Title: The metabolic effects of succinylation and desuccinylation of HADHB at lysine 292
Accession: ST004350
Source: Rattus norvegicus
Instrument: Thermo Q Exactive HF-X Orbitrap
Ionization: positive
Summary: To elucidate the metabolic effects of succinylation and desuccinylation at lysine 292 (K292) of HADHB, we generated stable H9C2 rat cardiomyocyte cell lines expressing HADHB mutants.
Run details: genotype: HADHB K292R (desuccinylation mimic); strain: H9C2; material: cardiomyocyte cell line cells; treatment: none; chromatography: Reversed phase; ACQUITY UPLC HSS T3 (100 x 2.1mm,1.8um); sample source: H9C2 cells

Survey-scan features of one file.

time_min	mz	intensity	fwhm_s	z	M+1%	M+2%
0.66	336.9859	3.0e6	3	-	-	-
0.66	165.0137	2.9e6	4	-	-	-
0.66	87.7515	2.7e6	4	-	-	-
0.66	111.0532	2.4e6	21	-	-	-
0.66	683.0948	2.3e6	3	-	-	-
0.66	155.0790	2.2e6	4	-	-	-
0.66	181.0831	2.1e6	6	-	-	-
0.66	205.4374	1.8e6	5	-	-	-
0.66	169.0475	1.6e6	6	-	-	-
0.66	228.0217	1.5e6	4	-	-	-
0.66	110.0717	1.5e6	5	-	-	-
0.67	125.0210	7.6e6	13	-	-	-
0.68	178.0588	1.9e6	5	-	-	-
0.68	313.2346	1.6e6	7	-	-	-
0.68	106.0459	1.5e6	5	-	-	-
0.69	408.9590	9.0e6	3	-	-	-
0.69	541.1235	2.0e6	7	-	-	-
0.69	155.0678	1.9e6	10	-	-	-
0.71	460.7612	8.2e6	2	-	-	-
0.71	238.8636	5.7e6	13	-	-	-
0.71	202.9034	5.4e6	7	-	-	-
0.71	436.7794	4.9e6	4	-	-	-
0.71	438.7791	4.5e6	4	-	-	-
0.71	168.9637	2.1e6	4	-	-	-
0.71	216.8807	1.8e6	7	-	-	-
0.72	634.5897	8.6e6	4	-	-	-
0.72	296.8216	8.5e6	13	-	-	-
0.72	285.9962	6.4e6	8	-	-	-
0.72	298.8189	5.5e6	13	-	-	-
0.72	472.6965	5.3e6	11	-	-	-
0.72	288.0585	2.8e6	6	-	-	-
0.72	534.6487	2.5e6	12	-	-	-
0.72	257.9494	2.3e6	9	-	-	-
0.73	782.4380	9.1e6	4	-	-	-
0.73	570.6534	8.3e6	13	-	-	-
0.73	552.6066	7.4e6	4	-	-	-
0.73	436.6879	7.3e6	4	-	-	-
0.73	622.5397	7.1e6	4	-	-	-
0.73	746.5235	6.4e6	4	-	-	-
0.73	748.5202	6.4e6	4	-	-	-
0.73	624.5357	6.2e6	4	-	-	-
0.73	334.7478	6.0e6	4	-	-	-
0.73	784.4340	5.9e6	4	-	-	-
0.73	648.5707	5.7e6	4	-	-	-
0.73	680.5054	5.6e6	3	-	-	-
0.73	588.6157	5.6e6	7	-	-	-
0.73	646.5734	5.6e6	4	-	-	-
0.73	412.7586	5.5e6	13	-	-	-
0.73	704.5336	5.4e6	4	-	-	-
0.73	528.6727	5.4e6	4	-	-	-
0.73	682.5018	5.3e6	4	-	-	-
0.73	864.4242	5.3e6	4	-	-	-
0.73	590.6123	5.0e6	4	-	-	-
0.73	668.5197	5.0e6	4	-	-	-
0.73	378.7298	4.8e6	5	-	-	-
0.73	806.4798	4.8e6	4	-	-	-
0.73	530.6531	4.7e6	13	-	-	-
0.73	181.9297	4.5e6	13	-	-	-
0.73	114.8935	4.4e6	10	-	-	-
0.73	686.5673	4.3e6	5	-	-	-
0.73	410.7583	4.0e6	13	-	-	-
0.73	762.4989	3.9e6	4	-	-	-
0.73	502.6329	3.8e6	4	-	-	-
0.73	626.5323	3.8e6	4	-	-	-
0.73	202.8565	3.7e6	6	-	-	-
0.73	786.4375	3.7e6	3	-	-	-
0.73	684.4952	3.5e6	4	-	-	-
0.73	694.5428	3.3e6	4	-	-	-
0.73	568.6649	3.2e6	3	-	-	-
0.73	298.8357	3.2e6	14	-	-	-
0.73	560.5921	2.8e6	5	-	-	-
0.73	602.5727	2.8e6	4	-	-	-
0.73	332.7972	2.7e6	5	-	-	-
0.73	356.7968	2.7e6	13	-	-	-
0.73	868.4206	2.7e6	3	-	-	-
0.73	526.6768	2.1e6	12	-	-	-
0.73	342.8206	2.1e6	13	-	-	-
0.73	158.8747	1.8e6	6	-	-	-
0.74	154.8804	9.1e6	6	-	-	-
0.74	666.5265	8.6e6	4	-	-	-
0.74	386.7143	8.3e6	4	-	-	-
0.74	392.7059	8.2e6	4	-	-	-
0.74	508.6253	7.9e6	4	-	-	-
0.74	780.4462	7.9e6	4	-	-	-
0.74	228.0364	7.7e6	9	-	-	-
0.74	158.1655	7.6e6	3	-	-	-
0.74	444.6718	7.5e6	4	-	-	-
0.74	566.5828	7.4e6	4	-	-	-
0.74	510.7017	7.3e6	4	-	-	-
0.74	156.8772	7.1e6	4	-	-	-
0.74	562.5858	7.0e6	4	-	-	-
0.74	216.8334	6.6e6	5	-	-	-
0.74	354.8000	6.5e6	4	-	-	-
0.74	341.0282	6.1e6	4	-	-	-
0.74	798.4102	5.7e6	4	-	-	-
0.74	179.9334	5.7e6	13	-	-	-
0.74	276.7884	5.4e6	4	-	-	-
0.74	470.7154	5.2e6	4	-	-	-
0.74	662.5326	5.2e6	4	-	-	-
0.74	352.8009	5.1e6	14	-	-	-
